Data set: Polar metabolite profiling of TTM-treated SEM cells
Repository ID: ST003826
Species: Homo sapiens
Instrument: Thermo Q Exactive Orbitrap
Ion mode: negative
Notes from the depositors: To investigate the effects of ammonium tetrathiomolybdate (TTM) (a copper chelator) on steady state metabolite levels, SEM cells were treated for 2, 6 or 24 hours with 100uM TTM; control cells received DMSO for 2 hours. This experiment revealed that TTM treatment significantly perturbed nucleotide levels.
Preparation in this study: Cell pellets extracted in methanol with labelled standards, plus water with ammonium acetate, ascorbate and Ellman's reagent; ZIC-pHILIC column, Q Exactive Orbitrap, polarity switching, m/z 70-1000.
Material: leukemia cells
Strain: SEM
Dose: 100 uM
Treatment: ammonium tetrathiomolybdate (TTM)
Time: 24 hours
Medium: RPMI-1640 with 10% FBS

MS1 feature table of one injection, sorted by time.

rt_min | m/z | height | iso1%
13.21 | 311.040 | 3.2e5 | -
13.21 | 314.999 | 2.8e5 | -
13.21 | 397.062 | 2.4e5 | -
13.23 | 143.976 | 1.2e6 | -
13.23 | 269.013 | 2.0e5 | -
13.25 | 187.966 | 3.2e6 | 5
13.25 | 204.998 | 1.5e6 | -
13.25 | 169.014 | 5.4e5 | -
13.25 | 171.030 | 5.4e5 | -
13.25 | 378.067 | 2.7e5 | -
13.25 | 326.015 | 2.1e5 | -
13.27 | 393.067 | 1.6e6 | 12
13.27 | 132.030 | 5.0e5 | -
13.27 | 204.015 | 4.4e5 | -
13.27 | 429.067 | 2.2e5 | -
13.27 | 326.051 | 2.1e5 | -
13.31 | 297.036 | 2.8e5 | -
13.33 | 218.030 | 2.3e5 | -
13.35 | 213.004 | 1.2e6 | -
13.35 | 228.998 | 7.3e5 | -
13.35 | 201.999 | 5.5e5 | -
13.35 | 130.014 | 3.3e5 | -
13.35 | 316.039 | 2.1e5 | -
13.35 | 174.040 | 2.0e5 | -
13.37 | 316.031 | 1.0e6 | 11
13.37 | 403.051 | 9.6e5 | -
13.37 | 367.051 | 7.0e5 | -
13.37 | 370.041 | 6.1e5 | -
13.37 | 286.020 | 3.4e5 | -
13.37 | 346.041 | 3.3e5 | -
13.37 | 400.051 | 3.1e5 | -
13.39 | 270.025 | 9.7e5 | -
13.39 | 463.072 | 3.0e5 | -
13.39 | 149.009 | 2.9e5 | -
13.39 | 267.014 | 2.8e5 | -
13.39 | 388.051 | 2.6e5 | -
13.41 | 315.035 | 1.6e6 | -
13.41 | 361.041 | 1.1e6 | -
13.41 | 350.035 | 4.1e5 | -
13.41 | 355.030 | 3.8e5 | -
13.41 | 220.009 | 2.2e5 | -
13.43 | 359.025 | 1.3e6 | 14
13.43 | 174.988 | 6.4e5 | -
13.43 | 123.902 | 3.0e5 | -
13.43 | 296.041 | 2.2e5 | -
13.43 | 127.040 | 2.1e5 | -
13.43 | 253.035 | 2.0e5 | -
13.45 | 407.046 | 4.2e5 | -
13.45 | 376.051 | 2.7e5 | -
13.45 | 304.039 | 2.6e5 | -
13.47 | 327.035 | 7.0e5 | -
13.47 | 394.061 | 4.0e5 | -
13.49 | 187.024 | 2.2e6 | -
13.49 | 343.030 | 8.0e5 | -
13.49 | 332.034 | 3.1e5 | -
13.51 | 419.046 | 1.1e6 | -
13.51 | 387.057 | 4.3e5 | -
13.51 | 385.041 | 4.1e5 | -
13.51 | 399.056 | 2.7e5 | -
13.53 | 265.019 | 2.2e6 | 10
13.53 | 181.014 | 1.2e6 | -
13.53 | 262.020 | 3.7e5 | -
13.53 | 328.030 | 3.4e5 | -
13.53 | 475.072 | 2.4e5 | -
13.55 | 210.004 | 2.2e6 | 8
13.55 | 331.030 | 2.0e6 | -
13.55 | 166.014 | 1.2e6 | -
13.55 | 175.024 | 8.5e5 | -
13.55 | 313.019 | 5.1e5 | -
13.55 | 415.051 | 3.4e5 | -
13.55 | 445.062 | 3.4e5 | -
13.55 | 137.024 | 3.2e5 | -
13.55 | 364.051 | 3.2e5 | -
13.57 | 225.004 | 2.3e6 | -
13.57 | 122.024 | 7.4e5 | -
13.57 | 292.030 | 5.0e5 | -
13.59 | 140.983 | 2.6e6 | 6
13.59 | 287.004 | 8.5e5 | -
13.61 | 302.051 | 2.9e6 | 10
13.61 | 342.046 | 5.1e5 | -
13.61 | 281.030 | 2.9e5 | -
13.61 | 285.036 | 2.5e5 | -
13.62 | 210.992 | 6.4e5 | -
13.62 | 240.051 | 5.4e5 | -
13.62 | 377.036 | 4.6e5 | -
13.64 | 199.024 | 5.6e5 | -
13.64 | 283.009 | 3.4e5 | -
13.64 | 431.046 | 3.3e5 | -
13.64 | 427.051 | 2.3e5 | -
13.64 | 226.007 | 2.2e5 | -
13.66 | 373.041 | 2.1e6 | 16
13.66 | 433.062 | 5.6e5 | -
13.66 | 383.025 | 4.9e5 | -
13.66 | 299.004 | 2.1e5 | -
13.66 | 417.031 | 2.0e5 | -
13.68 | 282.025 | 6.5e5 | -
13.68 | 355.051 | 5.2e5 | -
13.68 | 369.046 | 3.3e5 | -
13.68 | 302.015 | 3.2e5 | -
13.68 | 264.998 | 2.5e5 | -
